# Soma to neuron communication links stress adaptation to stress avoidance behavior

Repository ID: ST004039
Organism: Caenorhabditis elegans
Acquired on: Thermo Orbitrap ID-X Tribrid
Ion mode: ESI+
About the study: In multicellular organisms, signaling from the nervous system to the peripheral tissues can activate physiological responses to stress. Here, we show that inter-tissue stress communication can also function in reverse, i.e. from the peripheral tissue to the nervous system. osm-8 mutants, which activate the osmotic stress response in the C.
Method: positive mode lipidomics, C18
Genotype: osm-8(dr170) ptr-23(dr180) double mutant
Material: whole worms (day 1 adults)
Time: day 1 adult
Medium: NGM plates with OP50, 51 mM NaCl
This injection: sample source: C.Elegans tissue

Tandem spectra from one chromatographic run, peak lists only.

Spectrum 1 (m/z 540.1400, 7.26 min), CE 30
very strong, 70-100%: 89.0591; 133.0858 | strong, 30-70%: 88.1132; 202.1073

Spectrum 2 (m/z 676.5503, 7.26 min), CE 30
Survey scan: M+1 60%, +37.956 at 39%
very strong, 70-100%: 355.2662; 356.2666 | medium, 10-30%: 73.9034; 465.1023

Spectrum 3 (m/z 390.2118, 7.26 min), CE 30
very strong, 70-100%: 149.0232 | medium, 10-30%: 71.0857; 167.0340; 266.8092; 271.9971 | weak, 0-10%: 162.0388; 214.0825

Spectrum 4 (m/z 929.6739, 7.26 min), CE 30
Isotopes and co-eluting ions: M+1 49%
very strong, 70-100%: 184.0737 | strong, 30-70%: 111.2371; 116.7916; 122.8674; 309.1420

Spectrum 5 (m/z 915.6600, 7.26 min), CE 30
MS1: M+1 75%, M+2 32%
very strong, 70-100%: 184.0741 | strong, 30-70%: 187.7729; 325.0794; 467.2571

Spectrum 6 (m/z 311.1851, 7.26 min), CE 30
very strong, 70-100%: 75.4724; 76.3057; 127.2922; 149.6587; 174.3511; 238.7990; 265.6629

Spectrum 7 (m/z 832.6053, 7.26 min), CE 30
very strong, 70-100%: 184.0730 | medium, 10-30%: 185.0765; 186.0775 | weak, 0-10%: 87.0997; 104.1068; 124.9999; 187.0809; 385.4396; 649.4841

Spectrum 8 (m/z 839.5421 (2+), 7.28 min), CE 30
very strong, 70-100%: 184.0732 | medium, 10-30%: 667.4734 | weak, 0-10%: 182.9330; 185.0769; 258.9706; 524.3148; 526.3265; 668.4828; 677.9133; 791.4681; 850.5336; 851.5383; 1218.8336; 1297.9783

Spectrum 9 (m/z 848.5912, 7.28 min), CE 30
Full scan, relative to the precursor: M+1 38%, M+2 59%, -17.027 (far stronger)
very strong, 70-100%: 184.0728 | medium, 10-30%: 524.3140 | weak, 0-10%: 152.9904; 230.1394; 338.0886; 458.3570; 789.4960

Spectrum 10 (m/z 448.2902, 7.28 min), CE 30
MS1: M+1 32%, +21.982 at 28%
very strong, 70-100%: 88.1123 | strong, 30-70%: 73.7177; 74.4635; 76.0204; 108.7901; 168.3357; 245.2109

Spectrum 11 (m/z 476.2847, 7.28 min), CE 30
very strong, 70-100%: 57.2517; 81.5027; 89.7542; 228.5607; 339.6912; 448.4276; 462.4843

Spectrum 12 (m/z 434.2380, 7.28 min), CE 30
very strong, 70-100%: 54.9203; 88.1120; 158.8534; 177.9974; 260.0301; 341.1764

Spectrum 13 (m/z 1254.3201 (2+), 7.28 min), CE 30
very strong, 70-100%: 184.0734 | medium, 10-30%: 524.3165; 526.3256; 667.4728; 668.4722; 791.4688; 850.5370; 851.5413 | weak, 0-10%: 172.5478; 183.6980; 256.8425; 618.3351; 701.8121; 792.4510; 1254.3370; 2500.7925

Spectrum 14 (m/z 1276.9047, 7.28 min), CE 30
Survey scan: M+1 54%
very strong, 70-100%: 184.0725; 364.2307; 393.1899; 932.7743; 1070.9320; 1094.2739

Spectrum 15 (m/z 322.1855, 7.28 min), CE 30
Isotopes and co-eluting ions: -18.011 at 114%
very strong, 70-100%: 88.1066; 162.0566; 183.0938; 224.8793; 268.2897

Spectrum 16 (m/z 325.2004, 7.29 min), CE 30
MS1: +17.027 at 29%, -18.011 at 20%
very strong, 70-100%: 58.5209; 59.3332; 62.9706; 121.1007

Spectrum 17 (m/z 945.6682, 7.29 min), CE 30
very strong, 70-100%: 184.0730 | medium, 10-30%: 300.0147; 301.0133; 524.3145 | weak, 0-10%: 172.8709; 185.0775; 226.0224; 459.7420; 525.3140; 526.3279; 527.3337; 541.7698; 561.1847; 709.5475

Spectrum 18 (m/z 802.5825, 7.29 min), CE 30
very strong, 70-100%: 184.0731 | weak, 0-10%: 86.0962; 124.9995; 146.9817; 185.0763; 619.4646

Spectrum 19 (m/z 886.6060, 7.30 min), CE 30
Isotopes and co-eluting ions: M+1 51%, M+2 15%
very strong, 70-100%: 184.0732 | weak, 0-10%: 124.9996; 185.0763; 828.5529

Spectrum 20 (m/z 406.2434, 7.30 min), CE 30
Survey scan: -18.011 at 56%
very strong, 70-100%: 51.1564; 122.0666; 142.4981; 192.3860; 192.4188

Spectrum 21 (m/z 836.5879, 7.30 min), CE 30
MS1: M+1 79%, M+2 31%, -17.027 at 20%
very strong, 70-100%: 184.0730 | weak, 0-10%: 102.4071; 114.8145; 124.9993; 498.4158

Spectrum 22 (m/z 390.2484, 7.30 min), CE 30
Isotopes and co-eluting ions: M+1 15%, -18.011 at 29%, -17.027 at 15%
very strong, 70-100%: 149.0231 | medium, 10-30%: 173.4565; 222.4148 | weak, 0-10%: 69.2278; 72.1207; 167.0351; 169.0881; 338.5883

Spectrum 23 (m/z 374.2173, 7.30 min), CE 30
very strong, 70-100%: 57.3265; 77.3483; 163.6529; 206.1759; 283.5834

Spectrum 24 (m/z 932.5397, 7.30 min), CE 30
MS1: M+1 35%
very strong, 70-100%: 667.4698 | strong, 30-70%: 146.9823; 850.5355 | medium, 10-30%: 166.1580; 184.0742; 441.5276; 791.4601 | weak, 0-10%: 341.6772

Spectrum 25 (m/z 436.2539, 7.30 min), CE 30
very strong, 70-100%: 149.0235 | strong, 30-70%: 113.0594; 125.8502; 405.2826

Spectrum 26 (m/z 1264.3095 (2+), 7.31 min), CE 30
very strong, 70-100%: 667.4691 | strong, 30-70%: 668.4728; 791.4639; 850.5394 | medium, 10-30%: 792.4712; 851.5392 | weak, 0-10%: 325.3604; 326.7426; 645.4877; 669.4818

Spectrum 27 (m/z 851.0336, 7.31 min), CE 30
very strong, 70-100%: 146.9816; 667.4693 | strong, 30-70%: 668.4724 | medium, 10-30%: 791.4610; 792.4644 | weak, 0-10%: 91.0542; 93.0697; 95.0853; 105.0698; 107.0851; 117.0696; 119.0852; 121.1012; 131.0855; 133.1014; 159.1165; 184.0733; 361.2733; 487.2207; 489.2362; 645.4872; 646.4896

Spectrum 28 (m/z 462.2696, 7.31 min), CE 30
very strong, 70-100%: 60.1262; 72.7729; 76.8079; 77.6174; 78.9902; 118.5542; 184.3875; 239.5576; 318.4434

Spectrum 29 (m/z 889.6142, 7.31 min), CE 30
very strong, 70-100%: 184.0727 | medium, 10-30%: 93.6357; 119.0856; 140.4574; 147.3012; 185.0781 | weak, 0-10%: 201.3914

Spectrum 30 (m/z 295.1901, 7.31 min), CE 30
very strong, 70-100%: 123.0803; 176.2682

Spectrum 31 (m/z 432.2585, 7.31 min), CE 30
very strong, 70-100%: 88.1123 | strong, 30-70%: 81.0455 | medium, 10-30%: 56.9564; 231.1002

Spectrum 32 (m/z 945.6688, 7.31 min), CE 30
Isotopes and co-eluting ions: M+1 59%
very strong, 70-100%: 184.0731 | medium, 10-30%: 185.0768; 302.0107 | weak, 0-10%: 229.1445; 301.0136; 454.4043; 524.3180; 526.3264; 527.3422; 829.5719; 829.8268

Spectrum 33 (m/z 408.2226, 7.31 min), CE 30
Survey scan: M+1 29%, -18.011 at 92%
very strong, 70-100%: 62.1926; 130.5522; 134.0872; 137.7291; 156.9977; 334.0124

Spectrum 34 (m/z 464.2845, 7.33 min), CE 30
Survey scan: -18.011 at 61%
very strong, 70-100%: 102.1276; 104.8002; 236.6599; 254.4739; 356.8892; 357.3954 | strong, 30-70%: 150.5670

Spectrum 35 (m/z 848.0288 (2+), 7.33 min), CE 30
very strong, 70-100%: 184.0731 | strong, 30-70%: 524.3135; 526.3309 | medium, 10-30%: 182.6960; 323.2995; 525.3169; 527.3316; 789.5244; 1025.1134; 1220.7350; 1229.0918

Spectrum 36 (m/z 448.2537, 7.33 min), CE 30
very strong, 70-100%: 88.1116 | strong, 30-70%: 73.0695; 90.1001; 168.9923; 223.2839; 444.7996

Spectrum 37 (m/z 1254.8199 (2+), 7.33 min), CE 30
very strong, 70-100%: 184.0731 | medium, 10-30%: 292.6713; 411.5919; 524.3142; 526.3196; 667.4743; 668.4755; 850.5375; 851.5431

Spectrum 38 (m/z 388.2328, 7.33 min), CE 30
very strong, 70-100%: 88.1118 | strong, 30-70%: 52.5439; 90.5939; 200.1323

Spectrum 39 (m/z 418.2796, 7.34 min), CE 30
very strong, 70-100%: 67.0521; 74.0960; 111.0827; 123.1436; 248.8846; 282.8008

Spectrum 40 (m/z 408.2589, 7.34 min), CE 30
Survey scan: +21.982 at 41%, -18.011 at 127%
very strong, 70-100%: 67.1626; 80.7917; 97.0646

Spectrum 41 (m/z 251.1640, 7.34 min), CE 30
very strong, 70-100%: 62.3113; 91.8694; 159.8224; 233.7907

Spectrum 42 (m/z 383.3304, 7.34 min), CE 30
very strong, 70-100%: 383.3323 | medium, 10-30%: 54.7139

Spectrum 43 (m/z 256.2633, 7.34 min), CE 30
very strong, 70-100%: 256.2645 | medium, 10-30%: 111.0440; 120.0188; 183.1047

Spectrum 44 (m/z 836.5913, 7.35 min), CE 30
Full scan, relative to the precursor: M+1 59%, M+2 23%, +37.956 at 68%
very strong, 70-100%: 184.0731 | weak, 0-10%: 177.1850; 184.0525; 185.0756; 367.7303; 391.1823; 456.2804; 477.6543; 507.4639; 564.9428

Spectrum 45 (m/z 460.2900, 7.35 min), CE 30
very strong, 70-100%: 159.0647; 383.3167 | strong, 30-70%: 59.0604; 88.1119

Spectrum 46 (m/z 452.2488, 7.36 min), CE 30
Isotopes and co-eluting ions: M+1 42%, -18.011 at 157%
very strong, 70-100%: 54.9073; 58.0419; 89.0586; 133.0862; 162.8283; 239.1505; 261.2022; 354.8323; 370.6609; 398.1584; 434.0002

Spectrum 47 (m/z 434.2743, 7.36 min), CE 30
very strong, 70-100%: 88.1125; 97.0645; 329.2733 | strong, 30-70%: 318.9626

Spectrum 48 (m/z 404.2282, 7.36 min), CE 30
very strong, 70-100%: 88.1122 | strong, 30-70%: 87.0567; 88.9748; 255.8817

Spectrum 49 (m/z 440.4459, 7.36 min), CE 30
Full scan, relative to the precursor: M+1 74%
very strong, 70-100%: 51.9845; 284.1874; 362.3994

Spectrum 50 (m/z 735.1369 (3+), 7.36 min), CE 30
very strong, 70-100%: 722.8054; 723.1474; 723.4846 | medium, 10-30%: 151.6414; 160.5656; 166.1594; 180.0827; 184.0730; 219.9813; 266.9963; 284.1832; 768.4583; 1001.1227

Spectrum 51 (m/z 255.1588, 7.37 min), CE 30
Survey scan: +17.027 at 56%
very strong, 70-100%: 72.1513; 74.2696; 74.6823; 76.2468; 80.6832; 111.0438; 119.6346; 196.2763; 255.1560

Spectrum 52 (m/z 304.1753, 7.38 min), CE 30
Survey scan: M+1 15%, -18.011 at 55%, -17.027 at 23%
very strong, 70-100%: 52.3444; 61.4934; 66.2478; 87.2137; 102.5757; 127.7910; 240.3071; 276.3759

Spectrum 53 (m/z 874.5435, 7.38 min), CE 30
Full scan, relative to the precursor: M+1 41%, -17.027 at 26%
very strong, 70-100%: 184.0738; 598.4973 | strong, 30-70%: 109.9624; 220.8463; 505.7836; 633.6741

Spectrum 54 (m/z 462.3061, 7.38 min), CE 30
very strong, 70-100%: 88.1122 | strong, 30-70%: 59.0604; 99.0436; 102.9756

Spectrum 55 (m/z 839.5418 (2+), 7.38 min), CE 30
very strong, 70-100%: 184.0728 | weak, 0-10%: 185.0762; 333.6759; 461.1797; 590.4020; 622.1882; 654.6774

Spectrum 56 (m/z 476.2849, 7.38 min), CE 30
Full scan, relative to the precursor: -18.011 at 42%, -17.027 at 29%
very strong, 70-100%: 64.4304; 78.0521; 88.1118; 190.6661; 249.5499; 411.5457

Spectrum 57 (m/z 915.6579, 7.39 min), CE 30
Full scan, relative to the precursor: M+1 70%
very strong, 70-100%: 119.0857 | strong, 30-70%: 184.0734 | medium, 10-30%: 140.3859; 204.4515; 205.4158; 347.4869; 363.1750

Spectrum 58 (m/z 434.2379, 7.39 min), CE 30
very strong, 70-100%: 88.1119 | strong, 30-70%: 66.8779; 107.4241; 133.5108; 240.6793

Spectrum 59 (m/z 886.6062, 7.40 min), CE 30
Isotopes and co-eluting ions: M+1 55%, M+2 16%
very strong, 70-100%: 184.0732 | weak, 0-10%: 102.8886; 126.3912; 135.5515; 655.1362

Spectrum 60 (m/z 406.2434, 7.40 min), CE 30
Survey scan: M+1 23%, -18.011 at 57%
very strong, 70-100%: 170.0843; 303.0214

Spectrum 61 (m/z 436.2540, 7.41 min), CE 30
very strong, 70-100%: 149.0229 | medium, 10-30%: 69.0270; 84.1037; 167.0341 | weak, 0-10%: 57.0696

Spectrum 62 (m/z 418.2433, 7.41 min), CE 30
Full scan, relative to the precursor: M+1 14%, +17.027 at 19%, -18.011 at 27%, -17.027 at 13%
very strong, 70-100%: 88.1123 | strong, 30-70%: 59.0606; 68.8925; 325.0720

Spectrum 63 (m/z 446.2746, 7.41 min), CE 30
very strong, 70-100%: 88.1119 | strong, 30-70%: 59.0603; 72.9783; 98.9526
